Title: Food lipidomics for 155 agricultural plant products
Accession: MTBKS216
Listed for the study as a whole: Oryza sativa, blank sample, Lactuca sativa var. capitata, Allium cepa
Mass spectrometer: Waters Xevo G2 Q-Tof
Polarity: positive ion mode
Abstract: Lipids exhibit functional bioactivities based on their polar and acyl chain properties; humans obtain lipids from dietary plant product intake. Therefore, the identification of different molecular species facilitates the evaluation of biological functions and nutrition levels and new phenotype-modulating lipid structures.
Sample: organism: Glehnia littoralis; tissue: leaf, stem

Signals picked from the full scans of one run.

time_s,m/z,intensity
95,409.2829,3.7e2
95,370.2039,4.8e2
95,163.0710,3.0e2
95,219.1708,2.6e2
95,217.0488,7.3e2
95,199.1700,5.4e2
95,161.0576,3.9e2
95,271.2420,6.9e2
95,181.0910,6.2e2
95,435.2151,5.6e2
95,371.1515,4.2e2
96,409.2730,6.3e2
96,583.4053,8.4e2
96,440.2522,5.8e2
96,601.4185,3.7e2
96,247.0619,5.7e2
96,440.2355,4.5e2
96,182.9883,4.1e2
96,163.0759,3.7e2
96,301.2202,6.0e2
96,583.3908,4.2e2
96,163.0795,3.4e2
97,584.4234,4.6e2
97,532.3466,4.2e2
97,193.0869,6.2e2
97,269.2240,3.1e2
97,584.4145,4.4e2
97,131.0494,4.3e2
97,199.1750,4.2e2
98,423.2293,3.4e2
98,227.1998,2.7e2
98,520.3414,1.5e3
98,371.1458,4.7e2
98,409.2610,2.7e2
98,403.2323,3.2e2
98,353.1396,2.9e2
98,583.4279,6.6e2
98,129.1046,3.4e2
99,190.9565,1.0e3
99,354.1749,4.8e2
99,351.2505,7.9e2
99,269.2189,3.4e2
99,633.4099,2.7e2
99,199.1686,7.0e2
99,197.0025,4.3e2
99,146.9808,2.6e2
99,128.1091,2.6e2
100,271.2429,6.3e2
100,217.0503,1.0e3
100,424.2170,3.8e2
100,423.1966,1.0e3
101,563.2208,3.1e2
101,181.1183,2.7e2
101,384.1885,1.2e3
101,400.2142,6.0e2
101,319.2138,3.1e2
101,688.5133,3.1e2
101,583.4217,2.8e2
102,111.0912,4.3e2
102,188.9580,9.5e2
102,287.0915,4.1e2
102,193.0823,3.5e2
102,261.1817,4.1e2
102,228.2304,7.7e2
102,583.4115,3.1e2
103,339.1578,5.3e2
103,271.0954,4.7e2
103,247.0594,4.4e2
103,454.2651,3.7e2
103,183.1415,3.1e2
103,409.2753,1.3e3
103,423.2169,9.0e2
103,304.2973,2.7e2
103,423.2132,9.0e2
103,410.2651,3.7e2
103,619.4275,2.7e2
104,203.0328,1.2e3
104,410.2860,4.1e2
104,199.1664,3.6e2
104,225.1602,3.6e2
104,271.2309,3.6e2
104,190.9581,6.3e2
104,170.1309,5.7e2
104,161.0589,6.1e2
104,149.0247,5.7e2
104,583.4179,6.1e2
104,319.2142,5.9e2
104,228.2349,3.5e2
105,354.1777,8.2e2
105,410.2694,4.7e2
105,326.3773,7.1e2
105,146.9808,3.6e2
105,287.2330,3.6e2
105,197.0024,3.0e2
105,364.2279,2.9e2
106,409.2798,7.1e2
106,538.3524,4.9e2
106,295.2058,3.3e2
106,199.1766,3.0e2
106,289.2502,7.3e2
